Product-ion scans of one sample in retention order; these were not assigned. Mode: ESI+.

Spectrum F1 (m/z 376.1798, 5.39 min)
strong (>30%): 149.060
medium (5-30%): 105.034 150.063 337.103 361.262 161.101 279.237 283.144 357.083 133.042
weak (<5%): 223.057 293.208 374.351 105.129 299.210 319.137 227.161 325.243 104.966 209.115 359.164 338.111 151.065 373.304 267.156 343.249

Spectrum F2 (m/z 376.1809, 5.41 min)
strong (>30%): 149.060
medium (5-30%): 105.033 354.690 143.107 144.110 149.849 207.142 301.218 354.174 133.100 169.081 236.139 358.286 369.271 111.047 273.158 300.270 341.248 150.063 189.078 289.131 374.201 191.137 309.175 344.254 359.146 360.246 152.003 165.129 179.983 209.156 280.085 331.088 340.245 371.181 374.314

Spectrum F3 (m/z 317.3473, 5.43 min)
strong (>30%): 149.059 105.032
medium (5-30%): 263.240 315.193 105.072 106.036 167.147 165.129 159.973 135.114 150.129 113.096 183.066 142.084 214.165 239.057 127.026 141.164 183.101 237.194 120.087 147.123 241.124 264.238 141.097 141.133 163.150 185.154 261.168 298.306 221.212 150.064

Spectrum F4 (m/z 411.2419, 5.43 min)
strong (>30%): 409.199
medium (5-30%): 191.074 283.091 409.305 236.072 93.068 125.059 133.049 133.102 200.915 300.236 145.100 353.206 393.157 395.310 409.099
weak (<5%): 389.096

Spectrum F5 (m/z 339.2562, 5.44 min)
strong (>30%): 337.104
medium (5-30%): 229.112 337.228 141.960 243.169 179.109 198.051 211.110 159.971 212.093
weak (<5%): 110.977 151.988 291.091 319.222 337.168 133.097 149.064 267.100 275.120 301.193

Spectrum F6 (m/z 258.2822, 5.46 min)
strong (>30%): 258.280
medium (5-30%): 240.265 167.071 163.076 125.097 105.031 168.046 210.190 211.198 153.130 164.073 193.157 239.149 97.989 113.096 123.082 155.105 163.150 203.178 240.124 241.267
weak (<5%): 240.231

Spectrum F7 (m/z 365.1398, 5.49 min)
strong (>30%): 365.136
medium (5-30%): 209.161 95.089 251.047 335.160 99.041 335.990 215.179 324.172 291.234 285.223 323.163 363.209

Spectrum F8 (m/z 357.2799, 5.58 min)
strong (>30%): 130.051 147.077 163.079
medium (5-30%): 129.065 191.107 228.234 211.208 105.033 311.267 315.181 109.100 167.109 95.087 263.236 205.161 325.238 357.276 135.082 139.074 161.095 229.125 245.232 355.218 155.144 337.278 226.210 266.123 340.250
weak (<5%): 148.081 125.096 321.252

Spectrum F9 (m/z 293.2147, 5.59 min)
strong (>30%): 293.211 151.112
medium (5-30%): 275.203 177.127 149.098 135.080 137.096 291.193 291.165 165.129 225.117 215.095 110.101 141.094 233.197 110.998 247.195 123.081 152.115 183.120 259.167 99.083 161.097 163.109 234.934 95.046 125.099 181.051 197.136 211.078 257.186 145.095 191.142 257.208 289.165 155.105

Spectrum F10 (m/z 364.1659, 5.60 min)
strong (>30%): 323.138 121.118 199.163 165.080 362.332 348.263 131.082 221.016 243.100 127.113 343.292 349.148

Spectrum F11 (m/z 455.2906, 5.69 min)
strong (>30%): 266.110 114.105 165.909
medium (5-30%): 441.338 286.126 345.196 437.275 175.156 195.132 358.734 361.995 453.220 133.104 138.086 172.117 195.046 382.193 391.232 412.198 91.055 191.073 225.140 227.057 252.135 262.123 403.150 418.909 137.062 149.066 161.139 193.096 203.107 253.102 267.116 297.195 332.852

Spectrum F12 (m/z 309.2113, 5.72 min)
strong (>30%): 193.122 194.127
medium (5-30%): 291.202 227.893 294.217 224.133 111.120 159.127 211.165 137.095 199.090 241.022 249.158 262.136 123.047 201.135 226.093 253.181 113.100 127.109 151.078 190.113 193.057 210.002 237.133 109.032 292.198 293.212
weak (<5%): 263.196

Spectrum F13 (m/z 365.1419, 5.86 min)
strong (>30%): 365.137
medium (5-30%): 363.154 194.957 155.985 99.056 347.238 159.114 243.104 363.197

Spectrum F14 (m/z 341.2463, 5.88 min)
strong (>30%): 163.075 105.035
medium (5-30%): 164.080 106.039 211.168 107.087 175.161 245.151 138.091 323.185 87.999

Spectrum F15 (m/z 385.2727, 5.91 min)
strong (>30%): 385.267
medium (5-30%): 196.095 138.089 197.102 163.076 139.092
weak (<5%): 243.125 141.034 323.263 354.144 127.080 351.246 295.237 341.196 347.260 383.169 198.099

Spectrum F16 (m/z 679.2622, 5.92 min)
strong (>30%): 337.104 365.138
medium (5-30%): 338.114 366.140 321.165 490.227 307.207 371.924 195.124 242.057 558.696 352.134 529.226 676.363 179.090 367.200 406.277 415.316 337.182 339.123 642.380 385.266

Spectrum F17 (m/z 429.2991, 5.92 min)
strong (>30%): 429.293
medium (5-30%): 427.099 196.083 121.039 237.228 397.192 116.108 324.311 115.075 125.059 146.996 378.227 397.327 418.315 105.035 169.014 232.139 245.960 426.303 427.282 411.265 412.263 427.374 323.324

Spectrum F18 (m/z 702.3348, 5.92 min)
strong (>30%): 365.137 163.075
medium (5-30%): 343.154 105.034 293.212 674.416 131.087 221.140 337.179 559.284 584.788 685.365 304.918 699.884 124.973 241.161 270.140 700.463 144.108 358.207 466.565 500.751 507.402 645.399 699.465 106.034 363.220
weak (<5%): 385.270 667.436

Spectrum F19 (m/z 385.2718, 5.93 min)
strong (>30%): 385.267 196.095
medium (5-30%): 138.088 111.084 197.094 309.018 325.182 173.081 359.183 259.160 157.012 203.175 219.184 278.252 295.203 371.230 138.016 277.042 279.204
weak (<5%): 115.084 187.134 221.125 331.247 342.162 359.918 367.291

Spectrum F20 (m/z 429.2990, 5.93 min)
strong (>30%): 429.294
medium (5-30%): 329.206 324.315 305.033 133.104 217.081 255.238 347.130 405.196 427.104 121.024 144.093 155.035 310.225 387.203 163.150 222.105 233.048 324.344 381.229 383.177 163.068 323.338 369.149 377.976 426.327 405.162 182.117 196.097 427.303

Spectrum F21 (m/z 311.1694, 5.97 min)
strong (>30%): 135.045 161.095 311.165
medium (5-30%): 165.053 107.049 136.049 147.078 118.077 293.215 193.118 309.205 285.878 115.053 155.142 195.185 196.130 279.111 92.020 107.093 133.097 149.056 279.224 131.090 146.069 150.095 182.117 299.097 162.104 105.071 277.213 291.194
weak (<5%): 292.197 309.138

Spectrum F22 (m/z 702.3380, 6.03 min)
strong (>30%): 365.137 163.075
medium (5-30%): 343.154 105.034
weak (<5%): 361.236 164.077 360.179 344.157 106.036

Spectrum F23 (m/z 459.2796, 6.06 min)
strong (>30%): 191.107 135.079
medium (5-30%): 163.076 309.208 323.164 310.205 192.111 265.177 173.096 275.109 107.051 414.067 161.097 121.105 134.049 134.072 309.087 273.174 328.055 362.124 154.981 99.083 119.070 219.119 105.035 166.999 294.050 380.744 119.087 132.971 251.182 252.119 269.154 343.090 95.050 157.119

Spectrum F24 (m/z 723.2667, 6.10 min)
strong (>30%): 381.111
medium (5-30%): 382.114 383.109
weak (<5%): 384.116 365.139 385.730 721.391 542.254 267.103 362.116 130.053 273.260 553.258 627.807 177.108 382.990 423.086 160.991 228.975 253.013 279.231 415.081 537.298 556.039 659.435 667.901 680.310 163.077 707.451

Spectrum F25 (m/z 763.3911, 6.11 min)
strong (>30%): 421.233
medium (5-30%): 365.133 422.235 366.140
weak (<5%): 423.093 321.142 221.054 167.181 761.422 266.996 571.261 105.037 163.076 179.000 511.049 423.238 203.045 217.123 222.063 413.256 396.804 237.118 418.283 419.866 424.302 616.229 419.240 426.263 424.237 761.230

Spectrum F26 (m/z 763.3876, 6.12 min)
strong (>30%): 421.232
medium (5-30%): 365.137 422.235 423.233
weak (<5%): 321.147 437.090 146.980 366.145 423.084 435.087 221.052 424.241 167.114 175.143

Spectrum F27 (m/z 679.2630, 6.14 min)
strong (>30%): 365.133
medium (5-30%): 366.139 337.103 668.892 338.110 340.113 379.120 411.257 663.432 294.213 176.107 229.140 293.968 348.231 481.271 250.848 319.194 455.292 522.801 675.345 367.138

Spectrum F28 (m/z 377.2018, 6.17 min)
strong (>30%): 297.239 298.243
medium (5-30%): 375.357 345.244 181.000 337.183 311.185 374.174 243.185 300.236 334.163 149.059 297.147 375.234 150.061 199.163 281.258 354.305 135.084 361.141 109.075 129.053 133.086 258.265 317.874 375.176

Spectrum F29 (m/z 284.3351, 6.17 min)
strong (>30%): 137.093 109.102 237.219 225.233 204.021 243.224 97.104 163.139 201.177 265.193 208.059 277.185 111.080 162.135 215.203 248.875 272.170 258.885 111.115 183.136 197.152 234.127 250.185 268.209 282.309 267.240 153.123 175.144 165.164

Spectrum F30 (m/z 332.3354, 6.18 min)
strong (>30%): 332.331 149.057
medium (5-30%): 147.121 91.053 139.031 150.064 253.029 231.216 149.027 240.271
weak (<5%): 105.034

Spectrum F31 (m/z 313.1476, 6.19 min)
strong (>30%): 149.023 91.054 149.060
medium (5-30%): 295.224 121.027 161.099 150.029 167.032 205.085 131.055 106.034 107.085 297.058 106.067 294.238 156.176 159.114 255.092 295.169 209.127 218.091 245.227 281.198 310.302 311.210 243.879 263.231 270.235 297.089 135.039

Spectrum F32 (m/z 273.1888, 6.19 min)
strong (>30%): 255.174 225.126 197.132 256.175 129.071 235.208
medium (5-30%): 141.070 226.133 207.212 210.101 167.081 240.149 142.076 212.148 254.229 128.064 168.091 181.099 182.111 130.073 253.086 229.180 185.093 192.177 257.184 121.105 123.117 137.988 158.105 168.064 170.112 198.136 271.193 95.084 110.101 117.095

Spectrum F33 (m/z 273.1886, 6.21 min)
strong (>30%): 255.176 225.128 197.131 210.102
medium (5-30%): 256.178 129.068 182.112 211.108 212.154 125.132 122.010 153.068 183.115 161.094 161.129 208.216 105.070 128.061 195.082 224.121 130.091 197.097 198.137 240.155 158.100 213.160 244.961 142.074 169.099 185.097 235.199 141.066 167.086 226.137

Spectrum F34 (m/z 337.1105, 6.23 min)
strong (>30%): 335.124 119.091 316.178 168.991 297.171 314.138 169.115 124.993 135.045 183.049 186.020 201.165 255.103 291.132 171.054 221.116 161.091 200.115 319.279 322.291 107.052 147.121 223.173 289.127 295.166 135.120 229.197 293.121 311.143 321.229 335.223 316.144
medium (5-30%): 315.157 239.140

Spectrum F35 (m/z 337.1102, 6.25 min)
strong (>30%): 255.095 335.172 273.128 293.130 139.118 147.985 225.170 312.175 273.180 157.980 295.201 311.147 257.149 138.959 179.104 245.222 255.791 257.100 303.188 294.222 335.221 296.128 316.140

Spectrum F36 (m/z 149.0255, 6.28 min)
strong (>30%): 149.024
medium (5-30%): 121.029
weak (<5%): 132.008 105.031 122.032

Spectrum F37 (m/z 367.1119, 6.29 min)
strong (>30%): 365.137 367.107
medium (5-30%): 135.044 349.284 327.197 286.126 118.078 183.095 308.200 110.097 133.088 155.990 177.161 243.099 365.224 349.148 161.124 306.204
weak (<5%): 301.138 345.219

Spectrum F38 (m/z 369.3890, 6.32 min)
strong (>30%): 369.383
medium (5-30%): 324.328 325.333 327.195 345.211
weak (<5%): 328.199 227.125 344.213 345.081 294.166 278.892 305.237 180.145 303.302 332.149 356.084 268.261 244.099 305.168 307.273 357.192 194.191 244.926 348.219 335.254

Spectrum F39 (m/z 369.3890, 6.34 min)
strong (>30%): 369.384
medium (5-30%): 324.326 327.203 345.210 325.327
weak (<5%): 121.070 151.117 115.964 141.114 305.182 329.200 100.075 243.222 307.067 257.240 327.167 245.066 251.167 261.212 346.199

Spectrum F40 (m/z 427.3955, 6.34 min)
strong (>30%): 324.326
medium (5-30%): 325.330 427.390 407.338 325.404 239.162 165.103 311.192 389.307 168.939 177.021 182.907 371.161 177.063 195.126 326.337

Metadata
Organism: Homo sapiens
Instrument: maXis
Material: skin swab
Study: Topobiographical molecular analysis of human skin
